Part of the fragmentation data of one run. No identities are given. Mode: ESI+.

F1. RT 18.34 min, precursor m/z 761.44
167.0707, 8
169.1011, 5
173.0600, 16
175.0758, 9
177.1124, 8
179.1068, 6
197.1175, 6
227.2007, 100
228.2040, 18
239.1280, 9
241.1427, 10
243.1014, 4
259.1695, 7
277.1804, 14
295.1929, 4
323.1876, 5
367.2119, 24
368.2152, 5

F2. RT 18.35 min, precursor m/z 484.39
101.0602, 5
105.0339, 41
106.0523, 5
113.0601, 100
114.0634, 7
117.0914, 4
121.0651, 5
133.0860, 58
167.0705, 9
169.1010, 6
171.1380, 5
173.0594, 26
175.0755, 13
177.1122, 11
179.1063, 4
197.1173, 5
227.2005, 74
228.2039, 16
239.1276, 4

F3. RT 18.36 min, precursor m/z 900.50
189.0911, 18
195.0806, 34
195.1014, 19
195.1200, 17
197.0963, 26
197.1172, 41
201.0912, 20
203.1065, 19
209.1323, 28
211.1482, 69
213.0914, 30
215.1069, 21
217.0860, 73
219.1010, 35
221.1348, 25
223.1489, 22
225.1118, 35
237.1287, 46
239.1058, 24
239.1274, 68
239.1469, 24
241.1424, 56
243.1008, 23
247.1117, 85
255.1388, 43
265.1218, 64
277.1829, 20
283.1715, 44
285.1115, 27
293.1136, 33
327.1593, 26
327.1996, 22
337.1423, 100
338.1461, 24
367.2137, 27
379.1751, 22

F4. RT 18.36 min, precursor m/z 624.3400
133.0861, 100
149.0598, 14
149.0963, 10
151.0755, 9
151.1117, 18
153.0910, 15
167.0705, 34
169.1011, 20
171.1167, 8
173.0598, 71
174.0630, 9
175.0755, 37
177.0907, 8
177.1121, 27
179.1067, 26
185.0961, 11
195.0801, 11
195.1013, 9
197.0961, 12
197.1170, 30
203.1069, 8
211.1483, 13
213.0913, 9
215.1070, 10
217.0863, 13
219.1015, 10
225.1116, 10
239.1272, 26
241.0865, 9
241.1427, 26
243.1014, 10
255.1380, 16
285.1116, 15
293.1390, 10
367.2152, 10
413.1951, 11

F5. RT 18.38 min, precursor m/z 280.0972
57.0707, 18
90.9483, 7
118.9428, 35
136.9532, 30
149.0233, 100
150.0266, 10
158.9739, 7
160.9895, 32
176.9847, 11
179.0001, 73
180.0026, 5

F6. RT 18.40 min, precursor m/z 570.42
121.0652, 4
121.1014, 4
123.1171, 4
133.0861, 55
149.0598, 6
151.0756, 5
151.1117, 7
153.0910, 6
167.0705, 24
169.1013, 9
173.0598, 27
175.0755, 17
177.0909, 4
177.1123, 14
179.1066, 10
185.0963, 5
195.0806, 5
197.0965, 6
197.1173, 11
199.1690, 4
213.0912, 4
215.1070, 4
217.0861, 5
219.1011, 4
227.2005, 100
228.2039, 16
239.1278, 11
241.0860, 5
241.1438, 7
243.1011, 5
285.1115, 7
367.2131, 4

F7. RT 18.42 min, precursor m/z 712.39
149.0598, 22
149.0964, 14
151.1117, 24
153.0910, 22
167.0707, 39
169.1011, 35
173.0598, 100
175.0756, 71
177.0909, 15
177.1123, 42
179.1067, 30
185.0963, 16
195.0805, 17
195.1014, 15
197.0963, 18
197.1172, 34
209.1323, 24
211.1483, 34
213.0914, 17
215.1069, 19
217.0861, 16
219.1013, 31
225.1118, 15
237.1284, 21
239.1274, 48
241.1427, 41
255.1380, 75
256.1412, 14
285.1115, 19
295.1685, 15
301.1437, 35
327.1592, 16
341.1754, 22
345.1700, 22
367.1940, 13
413.1956, 28

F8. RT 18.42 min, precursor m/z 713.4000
149.0598, 23
149.0962, 15
151.0755, 14
151.1118, 24
153.0909, 21
167.0707, 41
169.1010, 32
173.0598, 100
175.0755, 76
177.0909, 15
177.1123, 41
179.1067, 31
185.0962, 15
195.0805, 20
197.0963, 18
197.1172, 37
209.1323, 23
211.1482, 27
213.0907, 14
215.1070, 16
217.0856, 18
219.1014, 34
225.1117, 16
237.1282, 19
239.1275, 48
241.0868, 13
241.1428, 45
255.1379, 66
256.1414, 14
285.1111, 21
295.1678, 15
301.1436, 30
341.1758, 19
345.1694, 19
413.1951, 23
696.5255, 14

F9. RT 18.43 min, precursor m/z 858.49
177.0908, 20
177.1122, 61
179.1066, 39
185.0962, 23
195.0804, 28
195.1197, 18
197.0963, 26
197.1171, 35
209.1322, 30
211.1482, 100
213.0918, 23
215.1069, 20
217.0858, 57
219.1010, 36
221.1336, 34
223.1484, 23
225.1118, 23
237.1280, 62
239.1056, 16
239.1273, 58
239.1460, 22
241.1424, 48
243.1014, 21
247.1118, 76
248.1151, 18
255.1382, 58
265.1216, 53
283.1704, 48
285.1111, 24
293.1161, 25
327.1588, 21
327.1992, 15
337.1427, 72
338.1466, 19
367.2139, 27
379.1750, 18

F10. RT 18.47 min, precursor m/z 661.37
105.0339, 30
113.0600, 100
114.0633, 6
133.0860, 28
167.0705, 6
173.0597, 20
175.0754, 11
177.1122, 5
179.1065, 4
197.1172, 4

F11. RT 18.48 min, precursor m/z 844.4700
175.0755, 40
177.0910, 4
177.1123, 9
179.1066, 11
197.1174, 15
199.0753, 5
209.1328, 9
211.1483, 9
215.1070, 5
219.1012, 26
227.1432, 11
237.1277, 15
239.1277, 17
241.1430, 26
255.1378, 100
256.1412, 19
273.1493, 10
283.1323, 8
301.1431, 37
302.1462, 8
327.1591, 11
345.1695, 34
346.1727, 9
367.2142, 4

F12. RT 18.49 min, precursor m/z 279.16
90.9482, 4
118.9428, 16
136.9532, 16
149.0233, 75
150.0265, 7
158.9739, 8
160.9894, 50
176.9848, 13
177.0048, 5
179.0000, 100
180.0023, 7

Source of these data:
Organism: Theonella swinhoei
Acquired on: Q Exactive
Preparation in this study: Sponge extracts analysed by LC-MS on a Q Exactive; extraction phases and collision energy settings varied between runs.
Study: Theonella swinhoei (white chemotype)
